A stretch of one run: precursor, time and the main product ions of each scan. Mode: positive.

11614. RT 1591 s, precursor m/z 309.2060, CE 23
81.868 | 81; 84.892 | 84; 109.966 | 88; 121.995 | 83; 174.035 | 96; 183.873 | 79; 215.086 | 82; 282.699 | 100;
306.310 | 96

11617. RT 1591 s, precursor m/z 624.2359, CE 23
228.969 | 100; 244.925 | 81; 359.804 | 56; 402.240 | 62

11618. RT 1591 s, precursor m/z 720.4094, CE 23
88.978 | 60; 198.916 | 63; 202.089 | 100; 234.943 | 60; 288.060 | 66; 387.437 | 60; 421.117 | 59; 553.178 | 61;
607.243 | 67; 613.336 | 63

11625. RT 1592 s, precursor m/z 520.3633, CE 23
77.016 | 50; 86.054 | 44; 96.004 | 53; 228.965 | 100; 253.034 | 55; 319.248 | 49; 360.871 | 50; 401.756 | 56

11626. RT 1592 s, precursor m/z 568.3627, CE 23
105.074 | 74; 246.797 | 92; 483.276 | 87; 501.119 | 100; 502.479 | 83; 532.202 | 79; 534.722 | 88; 552.365 | 78

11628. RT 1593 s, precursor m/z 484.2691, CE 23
89.060 | 12; 149.007 | 6; 150.038 | 6; 228.968 | 8; 300.914 | 5; 467.358 | 15; 484.274 | 100

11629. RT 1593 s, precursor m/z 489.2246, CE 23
177.991 | 1; 202.089 | 3; 228.962 | 2; 258.054 | 1; 489.225 | 100

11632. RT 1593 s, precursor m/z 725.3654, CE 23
124.138 | 3; 205.673 | 4; 216.650 | 4; 250.638 | 4; 270.994 | 4; 725.364 | 100

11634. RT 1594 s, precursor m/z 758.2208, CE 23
221.085 | 21; 239.095 | 19; 281.052 | 33; 299.062 | 100; 341.019 | 12; 355.070 | 45; 359.028 | 48; 415.036 | 42;
429.088 | 58; 503.108 | 63

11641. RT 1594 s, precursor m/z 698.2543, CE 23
80.948 | 65; 169.897 | 62; 220.771 | 59; 228.966 | 100; 494.126 | 66; 602.460 | 62; 621.787 | 67

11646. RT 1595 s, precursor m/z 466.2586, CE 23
213.198 | 51; 228.962 | 100; 394.726 | 48

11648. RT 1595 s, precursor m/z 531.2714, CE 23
202.089 | 5; 228.965 | 5; 256.915 | 3; 277.261 | 3; 284.317 | 3; 357.996 | 3; 437.220 | 3; 521.996 | 3;
524.446 | 3; 531.271 | 100

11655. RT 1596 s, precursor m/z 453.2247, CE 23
79.905 | 5; 111.843 | 5; 119.992 | 4; 228.967 | 6; 305.250 | 4; 309.714 | 4; 319.924 | 4; 453.225 | 100

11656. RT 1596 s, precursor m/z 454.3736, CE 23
53.905 | 46; 202.089 | 100; 344.900 | 56

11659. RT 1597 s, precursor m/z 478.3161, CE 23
52.896 | 83; 105.088 | 87; 113.889 | 80; 198.097 | 100; 228.970 | 95; 299.951 | 80; 345.810 | 83; 368.438 | 92;
388.400 | 77; 469.969 | 89

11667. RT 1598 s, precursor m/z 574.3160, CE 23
89.060 | 80; 183.911 | 55; 202.089 | 100; 218.906 | 52; 228.964 | 53; 284.889 | 50; 310.796 | 47; 415.035 | 52;
472.299 | 60; 481.676 | 56

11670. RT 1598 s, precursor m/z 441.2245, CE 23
113.922 | 1; 140.831 | 1; 194.225 | 1; 437.809 | 1; 441.224 | 100

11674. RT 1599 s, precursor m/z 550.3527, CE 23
87.953 | 79; 100.002 | 69; 116.029 | 78; 126.038 | 100; 247.974 | 80; 296.025 | 93; 334.410 | 81

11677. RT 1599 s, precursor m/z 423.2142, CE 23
71.044 | 1; 89.060 | 2; 93.921 | 1; 133.086 | 2; 213.967 | 1; 228.966 | 2; 289.347 | 1; 423.214 | 100

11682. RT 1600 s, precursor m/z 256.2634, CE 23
256.263 | 100

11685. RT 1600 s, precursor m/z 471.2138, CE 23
78.102 | 2; 237.818 | 2; 254.770 | 2; 471.214 | 100

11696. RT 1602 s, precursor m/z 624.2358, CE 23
75.079 | 85; 109.065 | 81; 175.194 | 85; 330.982 | 94; 556.726 | 100

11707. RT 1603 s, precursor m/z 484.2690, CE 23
67.981 | 6; 89.060 | 9; 133.086 | 7; 146.057 | 5; 228.962 | 8; 296.877 | 6; 446.337 | 6; 467.359 | 14;
484.274 | 100

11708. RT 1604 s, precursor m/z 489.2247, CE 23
88.978 | 2; 110.148 | 2; 160.034 | 2; 202.089 | 3; 400.985 | 2; 456.210 | 2; 489.225 | 100

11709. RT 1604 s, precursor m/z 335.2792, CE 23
79.959 | 81; 88.978 | 74; 89.060 | 78; 142.121 | 72; 145.866 | 87; 228.969 | 100

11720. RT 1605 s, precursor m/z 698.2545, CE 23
80.948 | 62; 118.004 | 63; 144.958 | 69; 229.995 | 61; 295.103 | 100; 321.853 | 60; 343.846 | 66; 493.307 | 62

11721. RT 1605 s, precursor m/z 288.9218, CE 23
75.991 | 28; 171.015 | 42; 256.263 | 100; 280.276 | 26

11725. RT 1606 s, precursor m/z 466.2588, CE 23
55.017 | 54; 71.027 | 65; 101.940 | 72; 153.895 | 69; 200.961 | 68; 202.089 | 100; 228.970 | 94; 312.056 | 63

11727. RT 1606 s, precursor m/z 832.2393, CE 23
202.089 | 15; 228.961 | 13; 239.094 | 10; 281.052 | 17; 299.062 | 17; 341.021 | 10; 355.070 | 100; 415.038 | 13;
429.088 | 13; 503.108 | 15

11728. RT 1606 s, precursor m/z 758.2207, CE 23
133.086 | 17; 177.112 | 17; 184.074 | 100; 299.063 | 15; 300.063 | 17; 301.060 | 17; 359.028 | 15; 431.089 | 19;
432.089 | 13; 505.106 | 13

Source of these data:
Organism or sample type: Homo sapiens
Instrument: Thermo Orbitrap Exploris 240
Sample: material: cultured fibroblast cells; time: 48 hours post infection; treatment: mock infection; strain: HFF-hTERT fibroblasts; infection status: Uninfected
Title: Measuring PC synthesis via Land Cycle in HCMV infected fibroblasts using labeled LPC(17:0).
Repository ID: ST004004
